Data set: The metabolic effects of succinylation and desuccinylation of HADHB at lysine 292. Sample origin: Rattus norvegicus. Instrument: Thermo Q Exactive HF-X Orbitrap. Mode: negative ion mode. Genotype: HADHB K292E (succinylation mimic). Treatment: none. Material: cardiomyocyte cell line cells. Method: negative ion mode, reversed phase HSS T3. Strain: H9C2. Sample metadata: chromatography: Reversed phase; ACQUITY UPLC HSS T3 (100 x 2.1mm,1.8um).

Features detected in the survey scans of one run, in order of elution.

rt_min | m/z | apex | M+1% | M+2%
0.81 | 226.0052 | 2.3e6 | - | -
0.81 | 340.9145 | 2.0e6 | - | -
0.81 | 632.7192 | 1.9e6 | - | -
0.81 | 260.9267 | 1.6e6 | - | -
0.81 | 320.9326 | 1.5e6 | - | -
0.81 | 546.7274 | 1.4e6 | - | -
0.81 | 548.6331 | 1.4e6 | - | -
0.81 | 296.8686 | 1.4e6 | - | -
0.82 | 171.0265 | 5.3e6 | - | -
0.82 | 318.8854 | 5.0e6 | - | -
0.82 | 260.9761 | 4.7e6 | - | -
0.82 | 396.8933 | 4.7e6 | - | -
0.82 | 340.9355 | 4.4e6 | - | -
0.82 | 318.8676 | 4.0e6 | - | -
0.82 | 200.9723 | 3.8e6 | - | -
0.82 | 306.8214 | 3.7e6 | - | -
0.82 | 492.7583 | 3.3e6 | - | -
0.82 | 454.8532 | 3.1e6 | - | -
0.82 | 115.0390 | 3.1e6 | - | -
0.82 | 305.0223 | 3.1e6 | - | -
0.82 | 362.9805 | 2.9e6 | - | -
0.82 | 310.8168 | 2.7e6 | - | -
0.82 | 282.9757 | 2.7e6 | - | -
0.82 | 434.8042 | 2.4e6 | - | -
0.82 | 379.7400 | 2.4e6 | - | -
0.82 | 318.9344 | 2.4e6 | - | -
0.82 | 512.8128 | 2.2e6 | - | -
0.82 | 630.7249 | 2.2e6 | - | -
0.82 | 354.8458 | 1.9e6 | - | -
0.82 | 176.9093 | 1.7e6 | - | -
0.82 | 378.8224 | 1.6e6 | - | -
0.82 | 206.9376 | 1.0e6 | - | -
0.82 | 410.8047 | 9.6e5 | - | -
0.84 | 432.8079 | 4.9e6 | - | -
0.84 | 608.6801 | 3.7e6 | - | -
0.84 | 550.7152 | 2.7e6 | - | -
0.84 | 546.6313 | 2.3e6 | - | -
0.84 | 378.7408 | 2.2e6 | - | -
0.84 | 250.8428 | 2.0e6 | - | -
0.84 | 557.6334 | 1.9e6 | - | -
0.84 | 332.8637 | 1.7e6 | - | -
0.84 | 422.7377 | 1.6e6 | - | -
0.85 | 464.7228 | 3.6e6 | - | -
0.85 | 354.8269 | 3.0e6 | - | -
0.85 | 412.7863 | 2.6e6 | - | -
0.85 | 450.7101 | 2.2e6 | - | -
0.85 | 494.6516 | 1.8e6 | - | -
0.85 | 624.5888 | 1.5e6 | - | -
0.86 | 96.9589 | 4.8e6 | - | -
0.86 | 530.6550 | 3.4e6 | - | -
0.86 | 542.6306 | 3.3e6 | - | -
0.86 | 508.7172 | 3.0e6 | - | -
0.86 | 469.6974 | 1.9e6 | - | -
0.86 | 794.4159 | 1.6e6 | - | -
0.86 | 622.5911 | 1.5e6 | - | -
0.86 | 350.7604 | 1.3e6 | - | -
0.86 | 96.9163 | 1.0e6 | - | -
0.87 | 466.7198 | 4.8e6 | - | -
0.87 | 515.6454 | 3.5e6 | - | -
0.87 | 117.0180 | 3.5e6 | - | -
0.87 | 352.8484 | 2.4e6 | - | -
0.87 | 439.7192 | 2.2e6 | - | -
0.87 | 646.5683 | 1.9e6 | - | -
0.87 | 390.7088 | 1.5e6 | - | -
0.87 | 409.7164 | 1.4e6 | - | -
0.87 | 141.0092 | 1.3e6 | - | -
0.87 | 496.6505 | 1.2e6 | - | -
0.89 | 600.6037 | 2.8e6 | - | -
0.89 | 573.6034 | 2.7e6 | - | -
0.89 | 566.6254 | 2.3e6 | - | -
0.89 | 510.7186 | 1.9e6 | - | -
0.89 | 381.7368 | 1.6e6 | - | -
0.89 | 760.4846 | 1.3e6 | - | -
0.89 | 564.6829 | 9.5e5 | - | -
0.89 | 357.8386 | 8.9e5 | - | -
0.90 | 96.9865 | 3.8e6 | - | -
0.90 | 456.6862 | 2.1e6 | - | -
0.90 | 810.3976 | 1.5e6 | - | -
0.90 | 520.6496 | 1.5e6 | - | -
0.90 | 455.6873 | 1.4e6 | - | -
0.90 | 398.6963 | 1.1e6 | - | -
0.90 | 499.6767 | 1.0e6 | - | -
0.90 | 228.8606 | 1.0e6 | - | -
0.90 | 118.9735 | 9.5e5 | - | -
0.94 | 396.8947 | 4.8e6 | - | -
0.94 | 340.9352 | 4.4e6 | - | -
0.94 | 154.0612 | 1.4e6 | - | -
0.94 | 274.9032 | 1.1e6 | - | -
0.95 | 255.2321 | 5.6e6 | - | -
0.95 | 176.0089 | 5.3e6 | - | -
0.95 | 203.0195 | 4.9e6 | - | -
0.95 | 101.0233 | 4.7e6 | - | -
0.95 | 282.9575 | 2.6e6 | - | -
0.95 | 113.0234 | 2.0e6 | - | -
0.95 | 108.0111 | 1.6e6 | - | -
0.95 | 141.9793 | 1.2e6 | - | -
0.96 | 168.0423 | 5.7e6 | - | -
0.96 | 104.0342 | 5.3e6 | - | -
0.96 | 335.0683 | 4.6e6 | - | -
0.96 | 174.0872 | 4.1e6 | - | -
0.96 | 242.0794 | 3.8e6 | - | -
0.96 | 121.0285 | 3.6e6 | - | -
0.96 | 280.0349 | 2.5e6 | - | -
0.96 | 126.0022 | 2.4e6 | - | -
0.96 | 168.0270 | 2.4e6 | - | -
0.96 | 103.0390 | 2.1e6 | - | -
0.96 | 127.0501 | 1.5e6 | - | -
0.96 | 161.0443 | 1.4e6 | - | -
0.96 | 355.0041 | 1.3e6 | - | -
0.96 | 527.9699 | 1.3e6 | - | -
0.97 | 357.0486 | 5.4e6 | - | -
0.97 | 130.0608 | 5.4e6 | - | -
0.97 | 243.9652 | 4.6e6 | - | -
0.97 | 244.0217 | 4.3e6 | - | -
0.97 | 158.8455 | 3.7e6 | - | -
0.97 | 183.9620 | 3.4e6 | - | -
0.97 | 277.0322 | 2.9e6 | - | -
0.97 | 131.0815 | 2.6e6 | - | -
0.97 | 181.0374 | 2.5e6 | - | -
0.97 | 170.8322 | 2.4e6 | - | -
0.97 | 415.0065 | 2.0e6 | - | -
0.97 | 131.0336 | 2.0e6 | - | -
0.97 | 166.8322 | 1.9e6 | - | -
0.97 | 480.1121 | 1.8e6 | - | -
0.97 | 189.9881 | 1.5e6 | - | -
0.97 | 168.8349 | 1.5e6 | - | -
0.99 | 266.0039 | 5.7e6 | - | -
0.99 | 256.0591 | 5.4e6 | - | -
0.99 | 218.1030 | 4.7e6 | - | -
0.99 | 390.7572 | 3.9e6 | - | -
0.99 | 206.0010 | 3.1e6 | - | -
0.99 | 448.7607 | 2.7e6 | - | -
0.99 | 287.9854 | 2.6e6 | - | -
0.99 | 256.8752 | 2.5e6 | - | -
0.99 | 474.7860 | 1.9e6 | - | -
0.99 | 228.8606 | 1.8e6 | - | -
0.99 | 416.8270 | 1.7e6 | - | -
1.00 | 136.9165 | 5.6e6 | - | -
1.00 | 248.8621 | 5.5e6 | - | -
1.00 | 170.9012 | 5.4e6 | - | -
1.00 | 96.9615 | 5.3e6 | - | -
1.00 | 396.8421 | 3.6e6 | - | -
1.00 | 216.8806 | 3.3e6 | - | -
1.00 | 232.9016 | 2.5e6 | - | -
1.00 | 310.8636 | 2.3e6 | - | -
1.00 | 201.8010 | 2.2e6 | - | -
1.00 | 394.7969 | 2.0e6 | - | -
1.00 | 408.7739 | 2.0e6 | - | -
1.00 | 172.8420 | 1.9e6 | - | -
1.00 | 572.7636 | 1.7e6 | - | -
1.00 | 536.7850 | 1.6e6 | - | -
1.00 | 174.8390 | 1.6e6 | - | -
1.00 | 199.0185 | 1.6e6 | - | -
1.00 | 350.8153 | 1.5e6 | - | -
1.00 | 197.9694 | 1.3e6 | - | -
1.00 | 258.8727 | 8.5e5 | - | -
1.01 | 250.8590 | 5.7e6 | - | -
1.01 | 135.0290 | 5.6e6 | - | -
1.01 | 452.8039 | 4.6e6 | - | -
1.01 | 252.9040 | 4.1e6 | - | -
1.01 | 454.8011 | 3.2e6 | - | -
1.01 | 286.8190 | 2.4e6 | - | -
1.01 | 348.8189 | 2.3e6 | - | -
1.01 | 258.0555 | 2.2e6 | - | -
1.01 | 254.9019 | 1.7e6 | - | -
1.01 | 534.7415 | 1.3e6 | - | -
1.01 | 410.8181 | 1.2e6 | - | -
1.01 | 193.8150 | 1.1e6 | - | -
1.02 | 274.8389 | 5.4e6 | - | -
1.02 | 388.7577 | 4.9e6 | - | -
1.02 | 512.7574 | 2.5e6 | - | -
1.02 | 252.8567 | 2.3e6 | - | -
1.02 | 336.8397 | 1.6e6 | - | -
1.02 | 290.8609 | 1.6e6 | - | -
1.02 | 155.8643 | 1.4e6 | - | -
1.02 | 302.0649 | 1.3e6 | - | -
1.02 | 112.8950 | 1.3e6 | - | -
1.02 | 96.9525 | 7.4e5 | - | -
1.04 | 110.9843 | 5.3e6 | - | -
1.04 | 197.0216 | 3.4e6 | - | -
1.04 | 128.9768 | 1.1e6 | - | -
1.04 | 348.7716 | 1.0e6 | - | -
1.05 | 105.0180 | 3.6e6 | - | -
1.06 | 290.8129 | 9.1e5 | - | -
1.07 | 154.8682 | 8.9e5 | - | -
1.09 | 231.0448 | 2.9e6 | - | -
1.09 | 152.8715 | 8.4e5 | - | -
1.10 | 283.0504 | 2.8e6 | - | -
1.10 | 106.9796 | 1.4e6 | - | -
1.10 | 159.9643 | 8.9e5 | - | -
1.11 | 514.8010 | 4.9e6 | - | -
1.11 | 259.0209 | 4.3e6 | - | -
1.11 | 318.8763 | 2.3e6 | - | -
1.11 | 478.8256 | 2.3e6 | - | -
1.11 | 352.8593 | 1.6e6 | - | -
1.11 | 237.9876 | 1.1e6 | - | -
1.12 | 187.0388 | 5.9e6 | - | -
1.12 | 273.0378 | 5.4e6 | - | -
1.12 | 252.4903 | 5.2e6 | - | -
1.12 | 532.8423 | 5.0e6 | - | -
